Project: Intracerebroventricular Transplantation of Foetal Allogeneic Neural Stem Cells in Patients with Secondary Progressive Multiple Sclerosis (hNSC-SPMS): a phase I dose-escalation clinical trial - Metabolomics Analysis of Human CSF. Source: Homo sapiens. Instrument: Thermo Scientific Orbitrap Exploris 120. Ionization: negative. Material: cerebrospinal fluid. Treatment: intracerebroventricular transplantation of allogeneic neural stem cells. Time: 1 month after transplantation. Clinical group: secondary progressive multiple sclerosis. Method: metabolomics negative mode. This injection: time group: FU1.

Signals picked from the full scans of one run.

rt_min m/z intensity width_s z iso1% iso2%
2.82 114.9493 1.3e5 2 - - -
2.82 78.9189 5.4e5 11 - - -
2.82 136.8630 3.3e5 2 - - -
2.82 283.2643 3.0e5 2 - - -
2.82 155.0016 2.5e5 2 - - -
2.82 149.0095 1.3e6 2 - - -
2.82 255.2330 6.6e5 3 - - -
2.82 731.0663 5.3e5 4 1 73 55
2.82 473.3852 4.6e5 2 - - -
2.82 312.0984 3.6e5 3 - - -
2.82 617.4823 2.5e5 2 - - -
2.82 701.5209 2.2e5 1 - - -
2.82 585.5112 2.1e5 1 - - -
2.82 227.2018 1.9e5 2 - - -
2.82 357.1043 1.4e5 2 - - -
2.82 94.9808 1.1e5 2 - - -
2.83 372.2755 1.3e6 1 1 30 -
2.83 429.1949 1.2e6 1 - - -
2.83 167.0383 9.4e5 2 - - -
2.83 68.9958 2.5e5 3 - - -
2.83 611.3837 2.3e5 2 - - -
2.83 373.1173 2.2e5 2 - - -
2.83 172.9579 1.3e5 2 - - -
2.83 469.2830 1.3e5 1 - - -
2.83 417.3220 1.8e5 2 - - -
2.83 101.0244 1.7e5 1 - - -
2.83 809.0435 1.4e5 2 - - -
2.83 305.1973 1.2e5 1 - - -
2.83 277.1844 1.0e5 1 - - -
2.83 678.5524 1.0e5 1 - - -
2.83 875.2166 1.0e5 2 - - -
2.83 751.0760 9.8e4 1 - - -
2.84 877.2156 1.3e6 4 1 70 56
2.84 785.0536 7.9e5 1 1 65 84
2.84 587.3391 6.2e5 5 - - -
2.84 279.2329 5.3e5 1 - - -
2.84 445.2393 4.9e5 6 - - -
2.84 891.2310 3.4e5 4 1 74 53
2.84 65.0145 3.4e5 5 - - -
2.84 885.5494 3.2e5 4 - - -
